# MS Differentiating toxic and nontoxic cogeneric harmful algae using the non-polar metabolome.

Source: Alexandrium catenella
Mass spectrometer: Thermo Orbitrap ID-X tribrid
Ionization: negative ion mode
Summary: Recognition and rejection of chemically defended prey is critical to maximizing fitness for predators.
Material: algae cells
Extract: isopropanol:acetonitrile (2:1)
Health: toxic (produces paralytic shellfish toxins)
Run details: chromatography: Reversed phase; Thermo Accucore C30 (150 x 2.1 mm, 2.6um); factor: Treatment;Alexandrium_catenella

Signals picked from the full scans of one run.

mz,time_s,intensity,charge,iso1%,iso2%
1059.624,369,1.9e5,1,65,-
1018.512,369,1.2e5,1,67,-
1110.556,370,1.5e5,-,-,-
1147.547,371,2.8e5,-,-,-
1017.581,371,2.8e5,-,-,-
1266.674,371,1.6e5,-,-,-
1914.226,371,1.4e5,-,-,-
1226.578,371,1.3e5,-,-,-
1967.158,371,1.3e5,-,-,-
1312.941,371,1.3e5,-,-,-
1149.549,371,1.1e5,-,-,-
1887.206,371,9.0e4,-,-,-
1952.144,371,1.6e5,1,155,-
1094.573,371,1.5e5,1,47,-
1162.566,371,1.5e5,-,-,-
1002.475,371,1.5e5,-,-,-
1121.698,371,1.4e5,1,96,-
1005.597,371,1.3e5,-,-,-
173.436,371,1.3e5,-,-,-
1020.788,371,1.3e5,1,63,-
200.859,371,1.3e5,-,-,-
1109.591,371,1.3e5,-,-,-
1010.559,371,1.1e5,-,-,-
1207.584,371,9.1e4,-,-,-
1576.131,372,3.7e5,1,86,87
1123.554,372,2.2e5,-,-,-
698.380,372,1.6e5,-,-,-
1418.748,372,1.5e5,-,-,-
1193.569,372,1.2e5,1,89,-
899.665,372,1.0e5,-,-,-
218.989,372,9.1e4,-,-,-
1069.531,372,8.6e4,-,-,-
1028.560,372,3.9e5,1,59,32
173.435,372,3.3e5,-,-,-
1085.535,372,2.5e5,1,65,-
1966.158,372,2.2e5,-,-,-
1148.550,372,1.8e5,-,-,-
1192.743,372,1.8e5,-,-,-
1259.749,372,1.6e5,1,84,-
1112.500,372,1.6e5,-,-,-
1066.578,372,1.6e5,1,68,-
1099.551,372,1.5e5,1,84,-
1913.223,372,1.5e5,-,-,-
1144.574,372,1.5e5,-,-,-
1111.497,372,1.3e5,-,-,-
1055.560,372,1.3e5,1,104,-
1265.672,372,1.3e5,-,-,-
170.833,372,1.1e5,-,-,-
1915.232,372,1.0e5,-,-,-
1003.464,372,9.3e4,-,-,-
925.682,373,1.9e5,1,71,-
935.690,373,1.5e5,-,-,-
1111.563,373,1.4e5,1,60,-
1161.562,373,1.4e5,-,-,-
1108.588,373,1.8e5,-,-,-
1124.557,373,1.5e5,-,-,-
1143.571,373,1.3e5,-,-,-
697.878,373,1.3e5,-,-,-
873.647,373,1.2e5,-,-,-
1848.082,374,2.2e5,1,117,-
1419.752,374,1.3e5,1,71,-
1466.974,374,1.2e5,-,-,-
1097.730,374,1.1e5,1,100,-
797.042,374,1.0e5,-,-,-
1912.221,374,9.8e4,-,-,-
1902.093,374,9.2e4,-,-,-
1266.793,374,3.5e5,1,82,38
1191.740,374,2.2e5,-,-,-
1082.714,374,1.9e5,1,68,-
1904.096,374,1.6e5,-,-,-
1302.793,374,9.6e4,1,83,-
1011.715,375,3.6e5,1,64,-
677.545,375,1.6e5,-,-,-
919.631,375,1.2e5,-,-,-
1322.330,376,3.2e5,1,94,-
1321.330,376,2.2e5,-,-,-
1325.327,376,1.2e5,-,-,-
1022.691,376,9.4e4,-,-,-
320.998,376,9.4e4,-,-,-
1115.670,376,2.0e5,1,78,-
695.547,376,1.5e5,-,-,-
803.589,376,1.2e5,1,63,-
1073.710,377,1.5e5,1,84,-
937.524,377,1.1e5,-,-,-
996.677,377,3.3e5,1,59,28
692.340,377,2.2e5,1,39,-
598.541,377,1.4e5,-,-,-
1954.062,377,1.3e5,-,-,-
829.605,378,3.1e5,1,44,-
1956.066,378,2.2e5,1,92,64
923.720,378,1.1e5,1,60,-
897.593,378,8.5e4,-,-,-
1929.982,379,3.8e5,1,144,-
977.462,379,1.8e5,1,76,68
1025.467,379,1.2e5,-,-,-
226.995,379,1.1e5,-,-,-
1965.974,379,1.0e5,-,-,-
273.017,379,9.2e4,-,-,-
322.993,379,8.4e4,-,-,-
1101.468,379,4.6e5,1,80,30
1945.977,379,3.9e5,1,125,-
992.488,379,2.1e5,1,38,-
1104.468,379,2.0e5,-,-,-
993.704,379,1.9e5,1,74,-
1117.463,379,1.4e5,1,85,-
1970.059,379,9.0e4,1,88,-
825.531,380,1.0e5,-,-,-
1026.470,381,8.5e4,-,-,-
1569.039,381,3.5e5,1,96,51
1037.731,381,1.6e5,-,-,-
757.543,381,1.6e5,-,-,-
405.017,382,1.9e5,-,-,-
345.104,382,1.6e5,-,-,-
1063.746,382,1.1e5,1,72,-
547.022,382,1.0e5,-,-,-
689.536,382,9.0e4,-,-,-
1481.894,382,1.0e5,1,128,-
305.003,382,9.4e4,-,-,-
1955.066,383,2.0e5,-,-,-
1959.067,383,8.5e4,-,-,-
1147.746,383,2.2e5,1,61,30
1031.439,383,1.6e5,-,-,-
1972.060,383,1.0e5,-,-,-
1047.435,383,9.5e4,1,51,66
851.641,383,9.0e4,-,-,-
1123.554,384,1.1e5,1,101,-
1348.766,384,9.5e4,-,-,-
1266.675,384,9.4e4,-,-,-
1050.436,384,9.3e4,-,-,-
561.036,384,8.6e4,-,-,-
1147.547,384,2.2e5,1,79,-
1259.749,384,1.2e5,1,97,-
763.610,384,8.4e4,-,-,-
1028.561,385,2.3e5,1,58,-
1033.437,385,1.8e5,1,89,39
1032.442,385,1.7e5,-,-,-
1175.745,385,1.6e5,1,67,-
1143.571,385,1.3e5,1,64,-
1108.588,385,1.2e5,1,73,-
1055.561,385,1.1e5,1,76,-
433.012,385,1.1e5,-,-,-
1913.222,385,9.6e4,1,83,-
743.034,385,8.9e4,-,-,-
1066.578,385,8.8e4,1,99,-
1114.815,386,3.3e5,1,67,30
1071.715,386,2.3e5,1,74,-
1019.650,386,1.4e5,-,-,-
993.636,386,1.2e5,1,67,-
1826.238,386,1.1e5,1,117,-
1161.562,386,1.0e5,-,-,-
1265.672,386,9.9e4,-,-,-
1086.538,386,9.5e4,-,-,-
815.626,386,2.4e5,1,46,-
1801.228,386,2.0e5,1,55,-
1361.963,387,2.8e5,1,121,88
1550.018,387,2.2e5,1,94,60
724.503,387,1.9e5,-,-,-
1017.581,387,1.1e5,-,-,-
353.004,387,9.8e4,-,-,-
1142.689,387,9.5e4,-,-,-
209.004,387,8.4e4,-,-,-
656.515,388,4.3e5,1,28,-
1151.538,388,2.9e5,1,77,-
911.684,388,1.9e5,1,53,40
1044.600,388,1.9e5,-,-,-
170.833,388,9.4e4,-,-,-
975.682,388,3.8e5,1,49,-
719.532,388,3.5e5,1,35,-
1236.021,388,3.2e5,1,88,38
1149.539,388,2.5e5,1,71,-
750.519,388,2.4e5,-,-,-
1607.097,388,2.1e5,1,70,-
1041.581,388,1.2e5,-,-,-
1141.686,388,1.1e5,-,-,-
368.999,388,1.0e5,-,-,-
543.504,389,2.8e5,1,49,37
939.694,389,2.4e5,1,46,-
941.673,389,2.1e5,1,49,-
1046.631,389,1.8e5,-,-,-
601.029,389,1.6e5,-,-,-
1101.727,389,1.4e5,-,-,-
1455.911,389,1.3e5,1,91,-
1166.794,389,1.2e5,-,-,-
593.082,389,1.1e5,-,-,-
1115.703,389,1.1e5,1,80,-
417.017,389,1.1e5,-,-,-
629.491,389,1.0e5,-,-,-
1125.654,389,9.7e4,-,-,-
1060.718,389,9.6e4,-,-,-
613.504,389,9.6e4,-,-,-
1067.720,389,9.1e4,-,-,-
499.020,389,8.6e4,-,-,-
843.636,389,8.4e4,-,-,-
1262.037,389,4.7e5,1,79,38
1011.715,389,2.9e5,1,68,-
248.961,389,2.7e5,-,-,-
1288.035,389,2.7e5,1,91,48
1099.725,389,2.4e5,-,-,-
947.662,389,2.3e5,1,75,-
959.684,389,1.9e5,-,-,-
667.509,389,1.8e5,-,-,-
984.543,389,1.8e5,-,-,-
1234.044,389,1.4e5,-,-,-
745.599,389,1.3e5,-,-,-
967.689,390,5.1e5,1,91,-
1028.605,390,5.0e5,1,52,-
985.699,390,4.1e5,1,65,-
949.678,390,2.4e5,1,58,-
1037.730,390,2.3e5,1,65,-
943.688,390,2.2e5,1,80,-
1148.055,390,2.1e5,1,67,-
719.583,390,2.1e5,-,-,-
876.626,390,2.1e5,1,74,-
1049.694,390,1.7e5,1,45,-
765.568,390,1.6e5,1,75,-
621.518,390,1.5e5,-,-,-
515.016,390,1.3e5,-,-,-
565.047,390,1.2e5,-,-,-
825.641,390,1.1e5,-,-,-
917.673,390,9.5e4,1,56,-
1009.699,390,9.0e4,-,-,-
809.575,390,9.0e4,-,-,-
451.002,390,8.6e4,-,-,-
293.176,390,4.3e5,-,-,-
723.578,390,2.6e5,1,47,-
1041.704,390,2.3e5,1,75,-
1359.933,390,2.3e5,1,71,45
1059.714,390,1.6e5,-,-,-
1149.729,390,1.4e5,1,74,-
713.557,390,1.3e5,-,-,-
775.646,390,1.3e5,-,-,-
1028.713,390,1.2e5,1,103,-
1035.671,390,1.2e5,1,71,-
1045.721,390,1.1e5,-,-,-
180.973,390,1.1e5,-,-,-
569.022,390,9.7e4,-,-,-
305.023,390,9.3e4,-,-,-
647.051,390,9.2e4,-,-,-
415.021,390,9.1e4,-,-,-
1055.741,390,8.6e4,-,-,-
418.996,390,8.5e4,-,-,-
810.578,390,8.5e4,-,-,-
1039.602,391,3.8e5,1,76,-
937.699,391,2.1e5,1,61,-
715.573,391,1.6e5,1,50,-
1006.713,391,1.6e5,1,64,-
955.545,391,1.3e5,1,63,-
387.026,391,1.2e5,-,-,-
843.621,391,1.1e5,-,-,-
1152.716,391,1.0e5,-,-,-
241.011,391,1.0e5,-,-,-
988.718,391,9.8e4,-,-,-
1314.052,391,9.0e4,-,-,-
708.547,392,4.9e5,-,-,-
1084.729,392,4.7e5,1,89,38
665.536,392,3.7e5,1,44,-
1089.482,392,2.6e5,1,68,95
993.705,392,1.8e5,-,-,-
791.583,392,1.5e5,-,-,-
960.687,392,1.4e5,1,43,-
1174.071,392,1.0e5,-,-,-
609.557,392,9.7e4,-,-,-
351.008,392,9.6e4,-,-,-
676.669,392,9.5e4,-,-,-
1260.059,392,9.3e4,-,-,-
1205.427,392,8.6e4,-,-,-
1331.847,392,4.3e5,1,79,48
961.638,392,3.3e5,1,79,-
963.715,392,2.9e5,1,65,-
893.673,392,1.2e5,-,-,-
971.720,392,1.2e5,-,-,-
1025.710,392,1.1e5,-,-,-
960.641,392,1.0e5,-,-,-
835.590,392,9.0e4,-,-,-
1099.713,393,4.0e5,1,78,-
345.104,393,3.0e5,-,-,-
1005.741,393,1.8e5,1,48,-
907.602,393,1.7e5,-,-,-
1027.710,393,1.6e5,-,-,-
1045.628,393,1.6e5,-,-,-
908.605,393,1.6e5,-,-,-
259.002,393,1.4e5,-,-,-
675.666,393,1.1e5,-,-,-
1031.607,393,1.0e5,1,43,-
213.015,393,9.3e4,-,-,-
294.179,393,9.3e4,-,-,-
284.997,393,9.1e4,-,-,-
925.693,393,8.9e4,-,-,-
605.562,393,8.7e4,-,-,-
1395.348,393,5.2e5,1,129,-
719.532,393,2.6e5,-,-,-
876.380,393,1.5e5,-,-,-
673.526,393,8.8e4,-,-,-
1019.720,393,8.7e4,1,70,-
751.609,393,8.7e4,-,-,-
1165.719,394,1.8e5,1,78,-
777.625,394,1.5e5,-,-,-
1020.608,394,1.4e5,1,79,-
1090.680,394,1.4e5,1,71,-
226.995,394,1.2e5,-,-,-
483.009,394,1.0e5,-,-,-
1336.766,394,1.3e5,1,85,-
337.029,394,9.4e4,-,-,-
961.714,395,1.1e5,-,-,-
1031.757,395,1.0e5,1,69,-
903.694,395,9.5e4,1,81,-
944.676,395,2.2e5,1,60,29
1864.410,395,1.9e5,1,102,89
1359.879,395,1.5e5,1,75,-
1237.767,395,1.1e5,1,86,-
326.988,396,9.7e4,-,-,-
351.008,396,9.1e4,-,-,-
1075.747,396,9.0e4,-,-,-
315.007,396,8.4e4,-,-,-
401.005,396,8.4e4,-,-,-
997.699,397,4.2e5,1,58,-
1071.715,397,3.9e5,1,75,-
391.001,397,1.6e5,-,-,-
226.995,397,1.2e5,-,-,-
1043.789,397,9.3e4,1,79,-
783.599,397,9.0e4,-,-,-
1123.747,397,4.0e5,1,70,-
737.594,397,2.4e5,1,64,-
1039.602,397,1.5e5,1,94,-
192.989,397,1.2e5,-,-,-
726.625,397,1.1e5,1,69,-
276.992,397,9.9e4,-,-,-
1093.777,397,9.3e4,-,-,-
1067.763,398,3.3e5,1,87,30
1052.492,398,2.9e5,1,67,-
700.610,398,2.5e5,1,37,-
763.609,398,2.3e5,1,37,-
1243.732,398,2.2e5,1,78,-
930.705,398,2.1e5,1,59,-
859.667,398,2.0e5,1,68,-
467.448,398,1.9e5,1,40,-
1053.618,398,1.6e5,1,90,-
437.023,398,1.5e5,-,-,-
159.975,398,1.4e5,-,-,-
1310.921,398,1.1e5,1,64,-
1025.586,398,8.6e4,1,70,-
945.647,398,2.1e5,1,61,-
897.539,398,1.7e5,1,49,-
975.694,398,1.2e5,1,84,-
1023.715,398,1.2e5,-,-,-
399.009,398,9.4e4,-,-,-
1269.826,399,3.0e5,-,-,-
1372.763,399,2.8e5,1,65,26
983.540,399,2.4e5,1,90,-
674.886,399,2.4e5,2,60,-
170.833,399,1.9e5,-,-,-
231.932,399,1.8e5,-,-,-
168.836,399,1.5e5,-,-,-
1025.731,399,1.3e5,1,76,62
1197.526,399,1.1e5,1,101,-
1438.890,399,1.0e5,-,-,-
713.557,399,1.0e5,-,-,-
1149.763,399,9.0e4,-,-,-
453.432,399,8.4e4,-,-,-
1202.652,399,4.1e5,1,92,43
1073.731,399,2.9e5,1,62,-
1256.809,399,2.9e5,1,75,36
695.547,399,2.8e5,1,46,-
987.715,399,1.9e5,-,-,-
1089.481,399,1.8e5,1,74,105
879.492,399,1.7e5,1,69,-
1281.832,399,1.3e5,1,60,-
771.615,399,1.1e5,1,58,-
979.728,399,1.0e5,-,-,-
449.007,399,1.0e5,-,-,-
1268.843,399,9.7e4,-,-,-
685.562,399,9.0e4,-,-,-
1045.722,399,8.4e4,-,-,-
197.808,400,2.7e5,-,-,-
1079.715,400,2.4e5,1,24,-
195.811,400,2.3e5,-,-,-
825.662,400,2.0e5,1,52,-
947.662,400,1.5e5,-,-,-
199.805,400,1.1e5,-,-,-
951.694,400,9.9e4,1,55,-
721.562,400,9.7e4,-,-,-
1028.606,400,8.9e4,-,-,-
1211.688,400,8.6e4,-,-,-
1151.778,401,1.5e5,1,88,-
901.678,401,1.3e5,1,64,-
1163.752,401,9.5e4,1,95,-
988.718,401,9.2e4,-,-,-
811.464,401,8.9e4,-,-,-
1469.368,402,4.7e5,1,142,-
975.682,402,4.1e5,1,57,28
1049.731,402,1.9e5,1,52,24
931.725,402,9.3e4,1,57,-
997.735,402,1.5e5,-,-,-
1476.829,402,1.1e5,-,-,-
961.714,402,9.8e4,-,-,-
563.015,402,8.9e4,-,-,-
1065.762,403,4.1e5,1,79,-
1023.773,403,1.4e5,-,-,-
577.031,403,1.1e5,-,-,-
997.757,403,9.0e4,-,-,-
